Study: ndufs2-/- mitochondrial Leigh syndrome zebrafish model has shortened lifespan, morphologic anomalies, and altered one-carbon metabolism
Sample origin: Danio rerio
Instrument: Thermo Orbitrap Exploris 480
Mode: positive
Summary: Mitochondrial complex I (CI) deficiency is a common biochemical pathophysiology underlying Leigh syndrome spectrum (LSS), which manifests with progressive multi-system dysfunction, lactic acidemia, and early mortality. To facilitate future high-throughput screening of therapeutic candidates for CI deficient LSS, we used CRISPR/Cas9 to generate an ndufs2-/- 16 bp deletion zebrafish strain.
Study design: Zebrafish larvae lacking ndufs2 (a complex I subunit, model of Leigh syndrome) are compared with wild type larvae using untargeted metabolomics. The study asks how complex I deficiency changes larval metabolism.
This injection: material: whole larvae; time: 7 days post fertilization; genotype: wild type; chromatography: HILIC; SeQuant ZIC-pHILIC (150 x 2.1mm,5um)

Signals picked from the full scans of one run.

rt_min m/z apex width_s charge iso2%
1.66 583.325 6.0e5 9 - -
1.66 385.275 5.3e5 21 - -
1.66 515.320 5.3e5 7 - -
1.66 339.290 4.8e5 20 - -
1.66 393.241 4.4e5 10 - -
1.66 155.011 3.9e5 11 - -
1.66 415.321 3.2e5 9 - -
1.66 1021.648 3.0e5 9 - -
1.69 421.272 1.4e6 17 - -
1.69 572.299 7.9e5 10 - -
1.69 354.301 5.2e5 10 - -
1.69 808.514 5.1e5 17 - -
1.69 1051.623 4.8e5 10 - -
1.69 880.514 4.1e5 17 1 -
1.69 746.534 3.6e5 17 - -
1.69 598.315 3.5e5 4 - -
1.69 762.529 3.4e5 13 - -
1.69 812.545 3.4e5 13 - -
1.69 301.213 2.9e5 9 - -
1.69 402.234 2.3e5 17 - -
1.69 879.575 2.0e5 19 - -
1.69 601.335 1.9e5 13 - -
1.69 864.577 1.8e5 16 - -
1.71 838.562 5.5e5 13 1 -
1.71 651.536 4.8e5 19 - -
1.71 790.561 4.1e5 16 - -
1.71 412.210 2.9e5 14 - -
1.71 555.397 2.3e5 16 - -
1.71 623.504 1.7e5 17 - -
1.73 332.332 2.5e5 9 - -
1.76 627.536 3.9e5 57 - -
1.76 706.595 1.3e5 16 - -
1.78 260.186 1.1e6 17 1 -
1.78 474.269 2.2e5 30 - -
1.78 821.590 1.8e5 16 - -
1.78 272.186 1.7e5 13 - -
1.78 558.383 1.6e5 13 - -
1.78 776.561 1.4e5 72 - -
1.78 892.656 1.2e5 26 - -
1.78 767.579 1.1e5 24 - -
